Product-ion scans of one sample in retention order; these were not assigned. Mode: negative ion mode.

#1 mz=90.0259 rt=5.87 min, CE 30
#1 60.991/13
#2 61.995/12
#3 62.996/7
#4 90.026/100

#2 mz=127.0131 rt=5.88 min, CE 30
#1 50.019/3
#2 68.971/14
#3 68.974/3
#4 82.028/15
#5 83.012/3
#6 83.048/4
#7 84.044/6
#8 86.023/6
#9 127.013/100

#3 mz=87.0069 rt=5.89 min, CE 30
#1 59.012/2
#2 60.739/2
#3 67.334/2
#4 67.518/29
#5 71.103/1
#6 78.431/1
#7 87.007/100

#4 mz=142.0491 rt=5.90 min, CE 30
#1 68.922/24
#2 99.043/7
#3 100.038/5
#4 123.899/5
#5 142.049/100

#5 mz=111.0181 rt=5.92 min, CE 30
#1 59.084/1
#2 67.017/1
#3 67.029/1
#4 68.002/4
#5 68.007/2
#6 70.028/1
#7 83.048/1
#8 111.018/100

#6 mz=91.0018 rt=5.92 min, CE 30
#1 58.052/47
#2 62.996/100
#3 65.013/78
#4 71.046/47

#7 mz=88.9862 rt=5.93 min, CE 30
#1 60.010/3
#2 60.991/100
#3 71.012/7
#4 76.065/4
#5 87.007/5
#6 88.986/64

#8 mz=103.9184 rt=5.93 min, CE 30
#1 59.012/2
#2 72.991/5
#3 75.007/4
#4 87.923/3
#5 103.918/100

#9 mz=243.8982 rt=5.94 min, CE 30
#1 61.987/100
#2 99.924/4
#3 103.918/2
#4 124.889/5
#5 151.913/2
#6 197.905/42
#7 215.918/2
#8 226.120/1
#9 243.898/45

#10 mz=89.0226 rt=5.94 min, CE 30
#1 59.012/1
#2 60.991/29
#3 71.012/2
#4 87.007/3
#5 89.023/100

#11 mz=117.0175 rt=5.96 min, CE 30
#1 59.012/5
#2 71.048/3
#3 72.007/3
#4 73.028/100
#5 74.023/7
#6 74.031/4
#7 99.007/9
#8 99.924/13
#9 100.924/1
#10 117.018/23

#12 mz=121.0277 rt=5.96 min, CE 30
#1 66.033/1
#2 93.032/1
#3 94.028/16
#4 108.019/1
#5 121.028/100

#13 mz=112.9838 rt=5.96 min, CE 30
#1 51.933/1
#2 57.033/2
#3 68.994/100
#4 69.033/29
#5 71.012/2
#6 72.007/3
#7 85.028/18
#8 112.984/3

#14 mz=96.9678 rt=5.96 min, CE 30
#1 78.957/100
#2 79.956/1
#3 96.968/18

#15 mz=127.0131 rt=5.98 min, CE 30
#1 54.995/5
#2 82.028/22
#3 83.049/7
#4 84.044/6
#5 127.013/100

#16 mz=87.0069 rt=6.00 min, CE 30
#1 59.012/6
#2 59.984/3
#3 64.066/2
#4 87.007/100

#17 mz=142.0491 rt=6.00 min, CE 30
#1 99.043/16
#2 100.039/6
#3 128.971/4
#4 142.049/100

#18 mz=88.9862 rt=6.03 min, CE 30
#1 60.991/100
#2 71.012/4
#3 87.007/4
#4 88.986/58

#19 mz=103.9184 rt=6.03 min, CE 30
#1 59.012/2
#2 72.991/4
#3 75.007/4
#4 87.923/3
#5 103.918/100

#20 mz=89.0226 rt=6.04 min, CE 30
#1 59.012/1
#2 60.991/32
#3 71.012/3
#4 87.007/3
#5 89.023/100

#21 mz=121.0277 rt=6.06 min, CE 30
#1 66.033/1
#2 93.033/1
#3 94.028/18
#4 108.020/1
#5 121.028/100

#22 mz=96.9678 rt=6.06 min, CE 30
#1 78.957/100
#2 79.955/1
#3 96.968/18

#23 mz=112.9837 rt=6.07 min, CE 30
#1 52.955/1
#2 57.033/3
#3 68.994/100
#4 69.033/26
#5 71.012/4
#6 72.007/2
#7 85.028/17
#8 99.110/2
#9 112.984/4

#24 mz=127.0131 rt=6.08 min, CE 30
#1 59.012/3
#2 82.028/22
#3 83.048/7
#4 84.044/15
#5 85.027/5
#6 86.023/4
#7 127.013/100

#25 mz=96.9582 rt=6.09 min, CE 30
#1 78.957/100
#2 79.955/1
#3 96.958/48

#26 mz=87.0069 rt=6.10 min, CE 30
#1 56.568/2
#2 59.012/4
#3 65.267/2
#4 68.190/14
#5 72.991/2
#6 87.007/100

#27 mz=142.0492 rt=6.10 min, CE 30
#1 99.043/19
#2 99.079/5
#3 114.054/6
#4 133.137/5
#5 142.049/100

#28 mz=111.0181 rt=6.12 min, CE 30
#1 55.017/1
#2 57.039/1
#3 67.017/1
#4 68.004/8
#5 68.012/1
#6 70.028/1
#7 83.012/1
#8 83.049/1
#9 84.044/1
#10 96.993/1
#11 111.018/100

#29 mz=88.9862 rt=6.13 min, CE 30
#1 59.012/3
#2 60.991/100
#3 71.012/14
#4 87.007/10
#5 88.986/67

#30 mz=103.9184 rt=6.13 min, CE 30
#1 59.012/2
#2 70.030/1
#3 72.991/5
#4 75.007/5
#5 85.928/1
#6 87.923/3
#7 103.918/100

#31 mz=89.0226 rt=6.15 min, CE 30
#1 59.012/1
#2 60.991/38
#3 71.012/3
#4 87.007/2
#5 89.023/100

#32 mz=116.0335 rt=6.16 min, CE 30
#1 59.012/4
#2 71.048/3
#3 72.044/3
#4 73.028/100
#5 74.023/5
#6 88.038/3
#7 98.023/4
#8 99.007/9
#9 99.924/15
#10 116.033/13

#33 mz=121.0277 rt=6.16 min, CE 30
#1 66.033/1
#2 93.033/1
#3 94.028/16
#4 108.020/1
#5 121.028/100

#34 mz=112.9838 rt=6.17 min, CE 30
#1 57.033/2
#2 68.994/100
#3 69.033/23
#4 71.012/3
#5 85.028/21
#6 86.023/2
#7 112.984/7

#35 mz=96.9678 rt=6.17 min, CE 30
#1 78.957/100
#2 79.955/2
#3 96.968/18

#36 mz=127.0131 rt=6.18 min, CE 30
#1 55.010/3
#2 64.996/4
#3 82.028/20
#4 83.048/4
#5 84.044/15
#6 93.101/3
#7 127.013/100

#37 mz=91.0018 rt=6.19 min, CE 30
#1 60.991/82
#2 62.996/100
#3 65.013/89

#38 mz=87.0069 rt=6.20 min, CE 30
#1 59.012/9
#2 68.189/5
#3 68.193/13
#4 87.007/100

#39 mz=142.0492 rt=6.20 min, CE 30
#1 99.043/6
#2 99.080/10
#3 100.039/8
#4 103.998/5
#5 142.049/100

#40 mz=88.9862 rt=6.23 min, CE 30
#1 59.012/4
#2 60.991/100
#3 71.012/9
#4 87.007/4
#5 88.986/61

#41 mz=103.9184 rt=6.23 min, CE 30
#1 59.012/2
#2 70.030/1
#3 72.991/5
#4 75.007/5
#5 87.923/3
#6 103.918/100

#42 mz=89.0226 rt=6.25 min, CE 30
#1 59.012/1
#2 60.991/33
#3 71.012/3
#4 87.007/2
#5 89.023/100

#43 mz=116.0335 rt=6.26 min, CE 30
#1 59.012/5
#2 71.048/3
#3 72.044/4
#4 73.028/100
#5 74.023/6
#6 75.007/1
#7 88.039/4
#8 98.023/4
#9 99.007/10
#10 99.924/14
#11 116.033/13

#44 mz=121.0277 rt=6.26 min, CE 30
#1 66.033/1
#2 94.028/17
#3 108.020/1
#4 121.028/100

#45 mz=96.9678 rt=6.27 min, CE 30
#1 78.957/100
#2 79.956/1
#3 96.968/16

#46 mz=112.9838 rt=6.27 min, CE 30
#1 54.012/2
#2 66.017/1
#3 68.994/100
#4 69.033/28
#5 69.998/2
#6 71.012/4
#7 85.028/25
#8 86.023/2
#9 112.984/3

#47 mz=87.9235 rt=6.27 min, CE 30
#1 59.012/2
#2 60.991/100
#3 71.012/7
#4 84.072/1
#5 87.924/2

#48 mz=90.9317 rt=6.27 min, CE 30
#1 62.996/1
#2 65.013/1
#3 90.932/100

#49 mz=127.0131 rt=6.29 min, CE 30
#1 57.033/4
#2 82.028/18
#3 83.048/6
#4 84.043/6
#5 127.013/100

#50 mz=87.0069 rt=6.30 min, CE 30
#1 51.838/2
#2 59.012/3
#3 68.190/17
#4 72.791/2
#5 87.007/100

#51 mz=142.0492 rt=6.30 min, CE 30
#1 54.081/5
#2 114.054/6
#3 123.900/7
#4 142.049/100

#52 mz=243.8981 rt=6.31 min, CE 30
#1 61.987/100
#2 99.924/4
#3 103.918/2
#4 124.889/7
#5 151.913/2
#6 152.910/1
#7 197.905/42
#8 198.903/2
#9 200.986/1
#10 213.915/1
#11 215.919/4
#12 243.898/44

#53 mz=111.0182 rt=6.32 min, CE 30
#1 67.029/1
#2 68.012/1
#3 70.028/1
#4 111.018/100

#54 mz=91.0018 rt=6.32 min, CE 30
#1 62.996/100
#2 65.013/46

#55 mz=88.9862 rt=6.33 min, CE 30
#1 60.991/100
#2 71.012/6
#3 87.007/6
#4 88.986/58

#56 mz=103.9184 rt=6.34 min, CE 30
#1 59.012/2
#2 70.028/1
#3 72.991/4
#4 75.007/4
#5 87.923/2
#6 103.918/100

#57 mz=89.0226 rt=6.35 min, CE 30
#1 59.012/1
#2 60.991/31
#3 71.012/4
#4 87.007/2
#5 89.023/100

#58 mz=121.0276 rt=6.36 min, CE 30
#1 66.033/1
#2 93.033/1
#3 94.028/15
#4 108.020/1
#5 121.028/100

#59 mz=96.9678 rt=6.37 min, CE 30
#1 78.957/100
#2 79.956/1
#3 96.968/16

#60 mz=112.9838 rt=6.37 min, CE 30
#1 55.017/2
#2 68.994/100
#3 69.033/21
#4 72.007/3
#5 77.046/2
#6 80.998/2
#7 85.027/23
#8 112.984/8

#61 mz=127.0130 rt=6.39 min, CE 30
#1 59.012/4
#2 82.028/26
#3 83.049/5
#4 84.043/6
#5 85.027/7
#6 97.110/3
#7 98.091/3
#8 99.007/4
#9 108.920/4
#10 127.013/100

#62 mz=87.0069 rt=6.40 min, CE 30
#1 50.569/2
#2 55.566/2
#3 59.012/2
#4 68.190/22
#5 77.687/2
#6 87.007/100

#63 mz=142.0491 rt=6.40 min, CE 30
#1 94.979/5
#2 99.043/8
#3 114.054/5
#4 123.901/6
#5 142.049/100

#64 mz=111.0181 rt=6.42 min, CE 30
#1 67.017/1
#2 67.028/1
#3 68.012/1
#4 73.933/1
#5 78.957/1
#6 83.012/1
#7 83.048/1
#8 84.044/1
#9 111.018/100

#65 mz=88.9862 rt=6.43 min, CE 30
#1 60.991/100
#2 71.012/12
#3 87.007/5
#4 88.986/60

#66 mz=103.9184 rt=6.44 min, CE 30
#1 59.012/2
#2 70.029/1
#3 72.991/4
#4 75.007/4
#5 85.928/1
#6 87.924/2
#7 103.918/100

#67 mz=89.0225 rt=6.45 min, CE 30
#1 59.012/1
#2 60.991/35
#3 71.012/3
#4 87.007/2
#5 89.023/100

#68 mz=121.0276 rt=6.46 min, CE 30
#1 66.033/1
#2 93.033/1
#3 94.028/17
#4 108.020/1
#5 121.028/100

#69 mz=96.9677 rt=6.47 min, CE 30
#1 78.957/100
#2 79.955/1
#3 96.968/18

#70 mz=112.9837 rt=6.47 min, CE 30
#1 68.994/100
#2 69.033/25
#3 71.012/3
#4 72.007/2
#5 85.028/23
#6 86.023/2
#7 112.984/7

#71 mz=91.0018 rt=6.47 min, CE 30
#1 60.991/30
#2 62.996/100
#3 65.013/39
#4 72.089/19
#5 75.999/19
#6 88.004/17

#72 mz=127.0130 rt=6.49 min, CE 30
#1 79.035/3
#2 82.028/26
#3 83.048/5
#4 84.044/6
#5 86.023/6
#6 127.013/100

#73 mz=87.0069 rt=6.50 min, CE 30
#1 59.012/7
#2 59.763/2
#3 68.189/15
#4 87.007/100

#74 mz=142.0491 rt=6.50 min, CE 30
#1 71.049/4
#2 99.043/11
#3 142.049/100

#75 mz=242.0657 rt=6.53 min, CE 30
#1 61.987/9
#2 78.957/10
#3 85.027/4
#4 103.918/73
#5 110.023/5
#6 111.031/2
#7 112.039/31
#8 122.892/7
#9 149.911/65
#10 167.922/8
#11 195.904/32
#12 198.076/12
#13 213.915/100
#14 242.066/18

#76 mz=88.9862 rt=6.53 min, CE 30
#1 59.012/2
#2 60.991/100
#3 71.012/7
#4 87.007/3
#5 88.986/53

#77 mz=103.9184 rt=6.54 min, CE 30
#1 59.012/2
#2 72.991/4
#3 75.007/4
#4 87.924/4
#5 103.918/100

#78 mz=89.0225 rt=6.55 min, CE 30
#1 59.012/2
#2 60.991/41
#3 71.012/3
#4 87.007/2
#5 89.023/100

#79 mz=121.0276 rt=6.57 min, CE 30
#1 66.033/1
#2 94.028/15
#3 108.020/1
#4 121.028/100

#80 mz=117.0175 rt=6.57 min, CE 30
#1 59.012/6
#2 71.048/4
#3 72.007/4
#4 73.028/100
#5 74.023/5
#6 74.031/5
#7 99.007/8
#8 99.924/13
#9 100.924/1
#10 117.017/23

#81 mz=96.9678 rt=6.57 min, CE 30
#1 78.957/100
#2 79.955/1
#3 96.968/18

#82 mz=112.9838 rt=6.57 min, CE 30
#1 67.091/1
#2 68.994/100
#3 69.033/25
#4 71.012/3
#5 72.007/2
#6 85.028/16
#7 112.984/7

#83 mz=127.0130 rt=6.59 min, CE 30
#1 68.879/4
#2 82.028/29
#3 83.048/5
#4 84.044/9
#5 85.028/5
#6 86.023/6
#7 127.013/100

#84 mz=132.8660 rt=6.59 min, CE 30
#1 52.047/1
#2 71.012/2
#3 71.043/1
#4 75.006/1
#5 83.115/1
#6 92.024/6
#7 107.034/31
#8 115.002/2
#9 115.919/2
#10 121.147/1
#11 132.866/100

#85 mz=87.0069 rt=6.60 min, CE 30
#1 59.012/5
#2 68.000/2
#3 68.920/5
#4 87.007/100

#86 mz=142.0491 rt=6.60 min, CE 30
#1 62.046/5
#2 91.105/4
#3 99.043/8
#4 114.054/7
#5 142.049/100

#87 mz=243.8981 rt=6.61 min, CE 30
#1 61.987/100
#2 99.924/5
#3 103.918/2
#4 124.889/6
#5 151.912/4
#6 197.905/43
#7 198.903/4
#8 215.918/2
#9 243.898/38

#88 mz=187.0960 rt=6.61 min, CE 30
#1 61.987/23
#2 87.923/9
#3 99.924/24
#4 115.919/12
#5 116.927/8
#6 122.892/16
#7 123.945/8
#8 125.095/83
#9 125.871/6
#10 126.099/6
#11 141.866/100
#12 142.926/5
#13 159.877/57
#14 187.096/65

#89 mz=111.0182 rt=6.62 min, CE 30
#1 67.028/1
#2 68.012/1
#3 68.024/1
#4 83.012/1
#5 111.018/100

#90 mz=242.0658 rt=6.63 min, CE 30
#1 61.987/12
#2 68.003/5
#3 78.957/12
#4 85.028/6
#5 103.918/87
#6 110.023/6
#7 112.039/44
#8 122.892/8
#9 149.911/75
#10 167.922/8
#11 195.904/34
#12 198.076/19
#13 213.915/100
#14 242.066/24

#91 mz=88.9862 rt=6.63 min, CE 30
#1 59.012/2
#2 60.991/100
#3 71.012/5
#4 87.007/5
#5 88.986/60

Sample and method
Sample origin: Homo sapiens
Material: colorectal cancer cells
Method: negative mode, HSS T3 reversed phase
Treatment: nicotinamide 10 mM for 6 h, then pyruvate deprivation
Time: 72 h pyruvate deprivation
Genotype: SIRT3 knockdown (shSIRT3)
Strain: RKO
Data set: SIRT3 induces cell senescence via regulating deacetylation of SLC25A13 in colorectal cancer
